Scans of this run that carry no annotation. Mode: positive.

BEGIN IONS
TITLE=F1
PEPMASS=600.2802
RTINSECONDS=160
568.5385 7
531.1321 7
519.6302 6
497.1861 6
469.8566 6
455.1149 6
448.1309 6
425.1548 6
325.1608 6
291.0069 6
270.1369 7
268.1221 12
267.1218 38
251.1305 9
250.1150 12
249.1104 100
205.0843 7
199.0785 6
191.1093 6
190.0926 6
187.0780 21
160.0853 7
END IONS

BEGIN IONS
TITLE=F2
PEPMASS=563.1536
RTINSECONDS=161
489.2473 80
482.1797 80
468.1516 67
432.6608 73
399.1605 67
393.0984 63
389.3156 83
375.0327 63
375.0057 70
365.0901 43
329.1488 70
323.1885 67
323.1491 63
270.9872 87
263.1829 63
253.0958 73
221.0367 63
215.0333 80
189.0535 67
182.0558 100
133.0835 67
END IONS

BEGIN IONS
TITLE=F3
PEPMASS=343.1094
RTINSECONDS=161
343.1061 19
325.0885 31
321.1081 10
269.0172 9
267.1000 8
258.0832 8
211.0722 9
202.0519 8
199.0610 20
182.0513 10
181.0490 100
163.0766 35
153.0530 8
138.0363 9
137.0181 8
136.0540 8
125.0615 9
123.0074 21
115.0560 8
113.0263 8
110.0365 9
105.0341 18
END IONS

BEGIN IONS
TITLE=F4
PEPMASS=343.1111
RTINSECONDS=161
341.2616 9
341.1906 7
325.0911 20
307.1273 5
286.2581 6
258.0829 9
253.1149 5
217.0469 5
199.0606 20
183.0497 5
182.0536 8
181.0496 100
163.0747 26
155.0729 6
145.1000 5
140.0485 9
138.0318 5
128.0811 5
125.0193 5
100.0508 5
98.0327 8
97.0275 5
END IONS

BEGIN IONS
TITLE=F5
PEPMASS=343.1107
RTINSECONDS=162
341.1917 30
325.0875 27
311.0838 10
305.0906 10
242.1156 10
233.1546 9
227.0717 10
211.1415 9
209.1442 9
199.0579 18
197.0445 9
182.0534 13
181.0842 9
181.0490 100
178.1258 10
163.0756 48
140.0461 12
136.0145 9
129.0187 9
125.0659 9
105.0334 36
99.0411 9
END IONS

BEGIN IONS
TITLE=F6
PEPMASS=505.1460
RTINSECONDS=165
503.1565 94
486.1913 71
484.0544 81
415.1300 77
402.0693 71
335.1345 81
322.8383 65
310.2008 65
309.2806 100
295.1456 65
287.1938 71
270.0617 61
265.0976 74
251.1291 68
247.0813 68
244.0468 65
185.0402 65
177.1126 71
163.0759 68
135.0055 71
114.1026 65
95.0886 61
END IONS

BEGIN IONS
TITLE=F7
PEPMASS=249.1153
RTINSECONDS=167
249.1126 100
234.1209 10
232.1084 7
231.1016 14
222.1227 7
221.1297 7
189.0897 12
187.0768 14
181.0838 9
177.0633 8
171.0442 9
162.0340 8
159.0792 8
158.0701 7
157.0642 8
156.0643 8
146.0459 9
144.0575 8
141.0718 7
120.9952 7
119.0502 9
115.0550 8
END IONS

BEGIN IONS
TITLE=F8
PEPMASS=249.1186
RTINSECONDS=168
231.1008 63
221.1105 35
218.0936 52
212.1277 34
205.0842 31
204.0832 35
189.0886 66
187.0747 100
174.0692 32
173.1330 31
166.1111 37
161.0912 34
157.0638 61
155.0848 37
150.0703 35
145.0735 35
143.0856 39
142.0790 35
129.0680 31
128.0608 37
123.0795 32
117.0714 31
END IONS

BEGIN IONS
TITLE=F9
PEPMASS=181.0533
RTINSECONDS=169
171.0571 40
165.0560 25
163.1317 41
159.9696 49
159.0683 71
153.0531 100
141.0854 35
140.9556 32
139.0759 32
139.0361 32
138.0337 65
137.0552 35
137.0203 32
125.0592 67
124.0408 43
123.0106 30
119.9739 35
97.9670 33
83.9687 32
END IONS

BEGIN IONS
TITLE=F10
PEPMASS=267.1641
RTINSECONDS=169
265.1375 29
265.1008 15
250.1128 26
249.1451 11
249.1113 100
249.0759 11
204.0796 11
202.0744 9
189.0958 9
187.0716 11
173.0963 13
173.0663 9
163.0707 9
162.0618 9
152.0618 9
141.0715 13
131.0882 8
130.0550 9
117.0710 8
116.0609 8
109.0626 12
95.0851 15
END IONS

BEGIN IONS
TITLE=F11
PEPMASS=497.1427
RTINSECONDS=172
378.1730 5
344.1048 4
343.1019 22
338.1097 5
337.1902 4
337.1071 11
331.1354 4
326.0987 7
325.0910 20
267.1551 6
247.2468 4
214.0955 5
199.0617 9
183.0559 8
182.0522 15
181.0490 100
153.0572 18
152.0618 4
140.0462 9
138.0284 6
137.0227 5
125.0581 7
END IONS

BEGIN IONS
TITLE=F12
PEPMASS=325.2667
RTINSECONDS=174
303.2914 7
295.1314 3
291.2002 4
287.3184 3
286.2786 7
285.2776 45
267.2703 5
263.1022 3
181.0458 3
164.1361 11
164.0743 4
163.1323 100
163.0746 9
154.0813 3
137.0589 8
133.0651 6
127.0728 3
125.0348 3
122.0346 5
107.0698 19
101.0946 5
97.0992 4
END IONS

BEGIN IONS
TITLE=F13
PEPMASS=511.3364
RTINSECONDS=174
447.1675 6
343.0958 8
332.1131 6
325.0705 6
277.1021 6
275.2585 9
268.1610 21
267.1551 100
259.0883 7
253.1179 8
235.1046 7
228.0944 6
222.0635 6
201.0668 8
197.0808 6
193.0849 6
189.0862 10
181.0479 22
165.1261 7
153.0515 6
133.1018 6
123.0795 10
END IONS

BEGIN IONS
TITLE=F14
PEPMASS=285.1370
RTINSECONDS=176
269.1349 77
265.1151 81
253.1432 85
251.1291 85
243.0601 77
235.1411 81
196.0383 85
191.0432 77
187.1692 100
175.0795 77
168.9934 88
163.1440 73
163.0759 73
149.1309 92
145.1262 96
140.1095 96
139.0736 77
131.1115 88
125.0948 88
123.1126 85
115.0517 73
107.0826 92
END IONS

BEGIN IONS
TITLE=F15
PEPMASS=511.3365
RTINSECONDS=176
403.2222 4
344.1144 4
343.1006 10
311.1434 4
285.1354 5
271.0689 4
268.1565 20
267.1554 100
263.0634 4
261.0551 3
249.1593 4
247.0812 4
229.0683 4
227.1255 4
227.0626 3
227.0297 4
199.0562 6
185.1131 4
182.0584 4
181.0468 9
159.0866 4
153.0539 4
END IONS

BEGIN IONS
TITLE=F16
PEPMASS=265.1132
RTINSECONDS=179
263.1237 21
235.0644 19
233.0788 14
218.0842 29
217.0847 34
209.0667 14
206.0908 14
205.0868 100
203.0722 22
201.0697 17
190.0611 83
189.8361 14
187.0743 14
174.0599 29
173.0585 93
167.1043 24
147.0448 14
145.0634 34
133.0606 13
121.0981 17
118.0502 14
91.0547 14
END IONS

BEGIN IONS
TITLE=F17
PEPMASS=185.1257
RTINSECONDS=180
160.0410 86
157.0271 83
145.9273 45
143.9932 72
141.9654 100
123.0868 59
111.0776 90
END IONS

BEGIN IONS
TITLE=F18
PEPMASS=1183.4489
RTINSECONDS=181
606.2181 2
605.2079 11
604.2066 38
603.2036 100
600.2535 2
599.2563 3
598.2529 5
441.1525 5
440.1381 5
419.1676 3
401.1537 3
205.0858 2
185.0421 3
END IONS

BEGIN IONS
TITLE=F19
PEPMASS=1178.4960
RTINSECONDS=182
604.2073 19
603.3041 7
603.2056 100
600.2531 6
599.2477 9
598.2502 22
441.1455 8
420.1763 12
419.1753 7
417.1494 6
387.1059 6
383.1535 11
371.1402 9
265.1061 11
261.0325 6
247.0905 7
235.0972 11
217.0855 8
205.0853 9
205.0357 6
180.0820 6
167.0695 12
END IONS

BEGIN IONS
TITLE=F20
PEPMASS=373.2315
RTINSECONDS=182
263.0699 12
212.1701 16
211.1693 100
209.1547 13
193.1577 56
192.1445 11
191.1424 15
189.1118 9
185.1143 37
176.1512 9
175.1473 28
171.1030 11
137.0958 13
136.1189 9
135.1169 34
133.1006 34
123.0782 9
120.0859 10
119.0856 17
113.0981 8
109.1005 29
107.0847 11
END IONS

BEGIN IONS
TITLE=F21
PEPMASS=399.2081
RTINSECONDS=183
397.2123 10
384.1624 6
383.1559 11
381.0990 4
331.1234 6
330.1094 4
309.1721 4
259.0585 6
229.0893 5
213.0973 6
212.0948 10
211.0934 100
209.0493 4
202.0575 4
196.0549 4
195.0624 4
193.0821 4
185.1173 4
183.0603 4
175.0742 7
163.0327 5
128.0607 5
END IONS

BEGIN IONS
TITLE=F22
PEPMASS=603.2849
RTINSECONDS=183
434.1750 3
433.1769 10
417.1632 13
416.1666 28
415.1614 100
404.1208 3
281.0843 4
264.0819 4
263.0794 19
255.0878 4
245.0699 51
228.0649 3
227.0583 29
210.0498 4
209.0782 3
209.0482 21
205.0842 4
191.0378 3
181.0499 4
179.0354 3
173.0569 5
123.0464 3
END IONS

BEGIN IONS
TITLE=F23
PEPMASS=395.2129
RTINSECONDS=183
393.2426 19
393.1846 100
375.1210 19
339.1901 20
323.2669 24
285.2461 20
235.1411 20
227.0776 19
211.0915 91
210.0076 19
209.0753 19
206.1161 19
201.0837 19
187.1148 22
183.0361 19
167.0712 36
162.0720 24
153.0588 22
145.0495 19
139.0642 18
127.0592 19
98.9856 28
END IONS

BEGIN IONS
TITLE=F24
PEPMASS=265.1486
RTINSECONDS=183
263.1271 71
249.1461 90
245.0695 58
226.1019 44
213.1133 42
209.1149 44
205.0812 79
199.1403 42
193.1014 44
187.0794 50
184.1109 54
173.0576 100
171.0933 58
167.1035 46
147.0442 69
137.0995 44
117.0693 62
115.0546 71
111.0817 50
101.0615 50
97.1037 42
95.0866 42
END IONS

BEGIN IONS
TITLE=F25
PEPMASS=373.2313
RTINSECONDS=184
213.1729 6
212.1713 14
211.1682 100
194.1616 8
193.1584 47
191.1402 4
185.1126 4
179.0744 4
176.1544 8
175.1471 19
171.1012 9
154.1306 3
151.1096 4
137.0954 4
136.1189 4
135.1159 17
133.1002 10
119.0855 12
110.1038 7
109.0999 17
107.0849 14
93.0715 6
END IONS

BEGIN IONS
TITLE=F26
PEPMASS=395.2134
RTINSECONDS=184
393.1899 100
385.1528 28
377.1300 23
375.1365 28
357.1964 27
329.1668 33
319.3008 23
267.0512 30
263.0779 23
237.1117 28
227.0507 23
211.0966 50
208.0789 26
205.0301 23
198.0813 23
192.0421 23
167.0695 29
162.0670 26
161.0663 26
139.9942 23
END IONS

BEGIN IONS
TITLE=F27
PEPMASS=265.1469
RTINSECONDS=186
263.1209 100
249.1489 72
249.1073 39
247.2448 36
243.1190 30
237.1025 31
234.1179 35
231.1357 34
229.1468 35
213.0931 34
212.1017 31
209.1177 89
205.0874 81
191.0680 47
185.1294 30
167.1047 78
158.9938 32
146.0690 31
145.0687 30
128.0630 34
111.0419 31
95.0517 28
END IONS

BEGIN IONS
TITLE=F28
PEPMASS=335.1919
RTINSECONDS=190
305.1061 86
283.1536 100
275.1563 89
273.1483 71
262.0907 75
245.1382 79
217.0819 82
184.1353 79
181.0486 86
150.0606 68
145.0951 68
140.0743 75
134.1038 68
END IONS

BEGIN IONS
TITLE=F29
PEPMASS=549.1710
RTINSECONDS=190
547.5222 19
546.1320 22
527.4954 19
527.0005 22
519.0128 22
511.3469 20
353.0936 20
339.1645 20
339.1095 30
338.0986 26
337.1464 18
337.1011 100
321.1720 31
319.1514 26
311.0802 25
248.9159 20
194.0557 19
188.0623 19
185.0779 18
181.0377 18
180.9388 21
174.0025 21
END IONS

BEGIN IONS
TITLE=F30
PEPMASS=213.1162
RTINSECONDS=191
196.0995 5
193.1235 4
169.9302 4
151.1577 5
151.0631 5
150.0627 25
149.0928 4
149.0590 100
135.1140 4
121.1002 6
107.0394 6
106.0344 12
105.0333 75
97.0273 6
END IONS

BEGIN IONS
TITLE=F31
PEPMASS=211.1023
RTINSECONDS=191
193.1263 2
150.0613 13
149.0592 100
106.0357 4
105.0334 38
END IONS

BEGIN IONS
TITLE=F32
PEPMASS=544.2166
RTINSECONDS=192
527.1701 13
498.4922 14
439.0984 9
428.9508 9
397.2401 9
343.1008 49
337.1036 47
335.1841 17
325.0885 20
283.1748 9
217.0583 10
207.1021 15
199.0574 15
185.0790 32
183.0254 8
182.0523 29
181.0497 100
171.0621 8
153.0590 17
149.0588 10
125.0594 15
105.0739 10
END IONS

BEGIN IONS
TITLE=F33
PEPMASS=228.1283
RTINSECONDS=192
212.0988 4
211.0981 4
209.1549 10
208.1391 5
191.1495 4
186.9544 14
185.9797 5
181.9503 5
175.1531 5
169.1174 6
168.1055 5
164.9370 5
156.0619 6
151.1092 5
151.0678 5
150.0629 8
149.0976 5
149.0593 100
125.0926 5
106.0385 5
105.0335 32
97.9716 5
END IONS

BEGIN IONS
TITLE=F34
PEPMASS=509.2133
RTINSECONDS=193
344.1061 11
343.1012 63
325.0919 11
290.0851 8
233.0724 9
229.1015 8
209.0737 8
207.0621 8
200.0617 8
199.0585 19
189.1300 7
182.0498 14
181.0489 100
171.0688 9
166.0240 10
163.0810 8
155.0676 8
153.0562 17
142.0246 8
139.0784 9
110.0342 9
94.0388 8
END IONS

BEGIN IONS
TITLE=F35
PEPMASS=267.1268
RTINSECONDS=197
265.1432 100
264.1256 41
249.1451 72
247.1720 41
233.0667 61
231.1357 46
228.1426 41
225.1137 41
225.0630 52
221.1550 41
201.0725 48
194.0836 50
191.1065 41
185.1295 46
185.0781 57
174.0945 54
169.1589 50
153.0810 41
151.1097 54
111.0440 52
99.0846 57
95.0847 100
END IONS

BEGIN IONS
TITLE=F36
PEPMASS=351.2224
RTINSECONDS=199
349.3121 46
349.1981 61
349.1628 48
333.2021 85
313.1703 37
313.1422 46
295.1765 39
280.1053 46
272.1502 50
272.0191 41
271.1824 59
240.1676 37
237.1086 100
237.0382 39
235.0932 41
215.0946 39
157.1243 37
150.9802 46
127.0391 43
123.0420 35
119.0719 35
117.0887 35
END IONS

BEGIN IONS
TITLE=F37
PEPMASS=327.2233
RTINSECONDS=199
304.2868 8
303.2870 21
287.2750 7
286.2800 26
285.2782 100
277.1767 9
273.1449 9
267.2668 10
257.1191 6
247.0282 7
213.1106 8
205.1982 6
205.1184 7
201.1768 9
186.9843 6
185.1511 7
147.1209 6
125.1371 7
123.1126 6
109.1005 6
107.0854 7
103.0747 12
END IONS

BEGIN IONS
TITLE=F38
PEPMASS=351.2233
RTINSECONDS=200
349.2712 49
349.1984 100
349.1679 79
333.2082 32
307.1404 49
297.1848 34
294.1363 34
293.1306 100
293.0590 43
283.0344 45
277.1087 55
235.0959 64
231.1342 43
195.0625 49
156.9997 47
139.0760 40
END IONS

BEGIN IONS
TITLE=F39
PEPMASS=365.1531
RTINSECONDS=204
363.3738 51
363.1793 100
346.1834 33
346.1088 49
336.8836 56
308.1313 49
278.0924 59
258.1050 72
245.1879 51
243.0167 49
219.1548 59
192.0999 59
188.0106 67
185.0590 51
149.0540 87
143.1022 69
125.0570 49
123.0795 74
END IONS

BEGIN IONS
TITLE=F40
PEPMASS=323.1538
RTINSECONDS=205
321.2968 39
321.1652 88
307.1340 57
303.2875 51
285.2762 100
267.2658 86
265.2543 41
265.0471 49
250.1093 37
249.1921 39
233.1121 43
212.9451 43
199.1067 43
191.0020 47
179.1062 39
173.1526 31
167.1017 39
152.1182 39
129.0571 37
97.0978 37
END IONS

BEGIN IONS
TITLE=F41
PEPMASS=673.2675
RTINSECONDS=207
492.1716 8
453.2717 9
344.1066 12
343.0989 27
333.1575 8
331.1523 13
314.0930 9
313.0926 36
309.0674 7
239.0720 12
238.0586 7
218.0966 8
199.0611 8
182.0533 11
181.0484 100
153.0515 19
152.0398 8
151.0384 63
148.1258 8
143.0666 11
138.0370 8
123.0464 9
END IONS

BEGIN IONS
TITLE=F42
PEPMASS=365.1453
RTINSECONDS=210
363.1726 78
362.1704 67
347.2195 93
345.1369 100
327.1895 81
303.2926 78
276.1465 96
243.0992 85
210.1374 74
199.0759 89
193.0968 74
143.0904 89
115.0070 81
END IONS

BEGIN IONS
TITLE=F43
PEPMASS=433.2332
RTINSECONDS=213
380.1914 8
379.1908 13
361.1764 28
350.1760 9
349.1783 24
333.1818 7
308.1726 11
307.1690 100
239.0901 7
228.1125 6
203.0711 7
199.0759 6
187.1109 14
173.0946 10
157.0612 7
150.0606 7
147.0810 11
145.0608 7
133.0508 8
131.0488 32
108.0533 7
107.0476 29
END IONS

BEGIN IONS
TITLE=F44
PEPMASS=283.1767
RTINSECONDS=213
263.2507 9
261.0939 9
258.1084 10
229.2099 7
225.0918 7
215.2025 7
190.1355 7
189.1248 13
179.1436 9
163.1454 8
158.1102 9
148.0799 7
147.0798 16
133.0654 10
131.1048 12
127.1456 8
121.0697 12
120.9166 11
113.0623 8
108.0527 7
107.0490 100
105.0332 7
END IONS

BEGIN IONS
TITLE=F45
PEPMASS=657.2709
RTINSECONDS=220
526.3089 12
519.6980 10
471.7718 12
462.2851 10
344.0991 14
343.1019 55
322.1562 10
321.1433 14
303.1332 11
287.1700 10
278.1554 10
241.0711 15
199.0606 14
182.0852 10
182.0503 18
181.0489 100
167.0656 15
163.0784 12
153.0535 15
133.0697 13
117.0714 10
107.0486 10
END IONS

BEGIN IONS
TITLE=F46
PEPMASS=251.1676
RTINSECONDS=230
249.1436 100
249.1075 55
234.1522 32
233.1517 100
231.1312 43
228.1035 50
226.9490 55
209.1242 50
185.0511 57
177.1269 43
161.0916 48
155.1048 43
147.1138 50
139.0128 50
137.1322 45
136.0077 43
123.1193 43
110.9728 43
END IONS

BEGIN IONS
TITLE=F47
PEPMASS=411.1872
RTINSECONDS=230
395.3763 5
377.2808 4
317.1233 5
298.8564 4
279.1613 4
251.1678 4
232.1267 4
231.1223 4
223.0809 5
218.0876 11
217.0828 100
214.1218 4
213.0468 4
208.0991 4
201.0415 5
191.1450 4
181.0834 4
161.0411 4
130.0756 6
129.0685 5
105.0356 5
93.0658 5
END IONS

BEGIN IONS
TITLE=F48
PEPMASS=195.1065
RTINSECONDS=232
189.0071 6
179.0904 6
177.0912 6
175.1491 9
175.0796 6
173.0991 7
173.0180 6
165.0546 7
135.1171 11
134.0233 7
123.0418 26
114.9707 6
113.9646 6
106.0368 16
105.0739 6
105.0336 100
102.0493 6
101.9609 6
98.9778 6
97.9913 6
95.0905 6
81.9875 7
END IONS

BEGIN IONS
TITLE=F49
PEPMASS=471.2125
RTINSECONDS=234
311.1628 7
310.1510 42
309.1483 100
268.1668 8
261.1117 19
236.0750 6
235.1412 8
233.0757 9
224.0916 11
220.9421 6
215.1062 7
215.0800 6
209.0609 6
162.0650 7
161.0562 6
147.0476 12
133.0652 6
131.0501 7
130.0415 7
123.0641 6
117.0687 9
103.0519 12
END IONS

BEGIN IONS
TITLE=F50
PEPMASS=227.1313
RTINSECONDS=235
225.1444 54
203.9781 40
191.1421 42
186.9551 50
186.9299 40
185.0644 50
173.1199 48
163.9421 100
158.9637 50
151.1071 44
145.9272 78
142.9643 46
141.0925 40
139.1017 40
138.0415 54
134.0623 42
129.9984 46
128.9419 44
105.0709 42
105.0311 76
99.0430 48
95.0866 46
END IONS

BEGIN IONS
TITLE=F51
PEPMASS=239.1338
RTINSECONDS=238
219.1501 2
164.0774 12
163.0750 100
106.0369 4
105.0334 50
END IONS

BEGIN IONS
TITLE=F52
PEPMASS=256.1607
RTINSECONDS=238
251.1291 3
239.1268 4
237.1974 3
168.0823 3
165.0827 3
165.0495 3
164.0757 11
163.1495 3
163.0751 100
153.1226 3
148.0847 3
139.0315 3
125.1327 3
125.0915 3
124.0874 3
117.0918 3
115.0731 3
109.1042 3
106.0345 5
105.0330 17
101.0535 3
97.0626 3
END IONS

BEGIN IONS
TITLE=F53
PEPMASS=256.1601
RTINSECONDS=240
237.1607 2
224.0619 2
223.1670 3
215.1995 2
213.9298 2
201.1824 2
201.1261 2
191.1615 2
187.1665 4
177.0898 2
165.0830 3
164.0775 12
163.0748 100
143.1047 2
125.9613 2
116.9467 2
105.0328 21
101.0555 2
97.0998 2
END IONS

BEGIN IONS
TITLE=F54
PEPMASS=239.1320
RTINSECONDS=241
232.0568 3
213.0408 3
209.0378 3
197.0612 3
180.1400 3
180.0760 3
179.0982 3
165.0775 3
164.0763 18
163.0752 100
159.1116 4
139.1087 3
139.0384 3
121.1045 3
109.0667 4
105.0337 45
95.0857 3
END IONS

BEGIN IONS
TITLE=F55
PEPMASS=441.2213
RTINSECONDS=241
439.2483 100
421.2241 49
405.2367 51
403.2141 51
303.0812 49
289.1680 49
267.1247 93
251.1321 51
246.1258 49
239.1272 51
227.0955 56
217.1550 46
205.1325 56
201.1316 51
185.1158 61
157.0594 49
147.0437 51
143.9501 54
135.0770 49
131.0113 46
129.0164 100
125.0948 54
END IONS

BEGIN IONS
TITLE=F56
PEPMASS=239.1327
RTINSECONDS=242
233.0330 5
227.0535 5
223.1698 5
219.1501 4
213.9267 5
210.1113 7
206.1018 6
166.0854 5
164.0772 19
163.0741 100
141.0547 6
123.1182 6
123.0420 18
117.0884 4
106.0377 9
105.0338 52
94.0734 5
END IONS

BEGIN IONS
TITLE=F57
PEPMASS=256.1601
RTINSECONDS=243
239.1267 8
223.0422 4
219.2019 4
219.1048 4
215.0179 4
198.0252 4
197.0863 4
197.0165 6
178.9945 4
164.0791 23
163.0759 100
163.0175 4
162.0366 5
145.1286 4
132.9023 3
129.0887 4
118.0988 5
117.0909 13
111.0817 4
109.1062 3
106.0359 4
105.0327 33
END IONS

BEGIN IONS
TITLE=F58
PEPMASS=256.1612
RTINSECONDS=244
240.1355 4
239.1283 7
173.0467 2
164.0779 12
163.0748 100
117.0900 14
106.0383 3
105.0331 21
103.0746 2
END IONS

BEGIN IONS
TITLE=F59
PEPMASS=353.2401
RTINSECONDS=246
351.2129 100
343.2409 25
338.1108 19
337.1739 21
335.1998 20
335.1343 20
321.1614 20
300.1946 19
290.0477 22
259.1645 25
238.1045 19
237.1269 26
218.1082 19
209.1175 17
207.0734 22
202.0632 25
183.1017 20
171.0283 19
145.0998 22
133.1018 23
125.0970 30
109.1000 19
END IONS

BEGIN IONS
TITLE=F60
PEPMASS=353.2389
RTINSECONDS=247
351.2098 100
351.1519 18
334.2215 15
333.2055 12
331.2115 15
320.1717 17
314.0575 15
313.3250 18
306.1244 18
283.2083 15
263.1667 16
206.1048 15
196.1385 18
192.1192 15
182.1523 16
155.1121 15
143.8810 20
142.0767 15
127.1176 19
120.0828 16
107.0847 19
END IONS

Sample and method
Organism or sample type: Homo sapiens
Instrument: maXis
This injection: material: skin swab
Project: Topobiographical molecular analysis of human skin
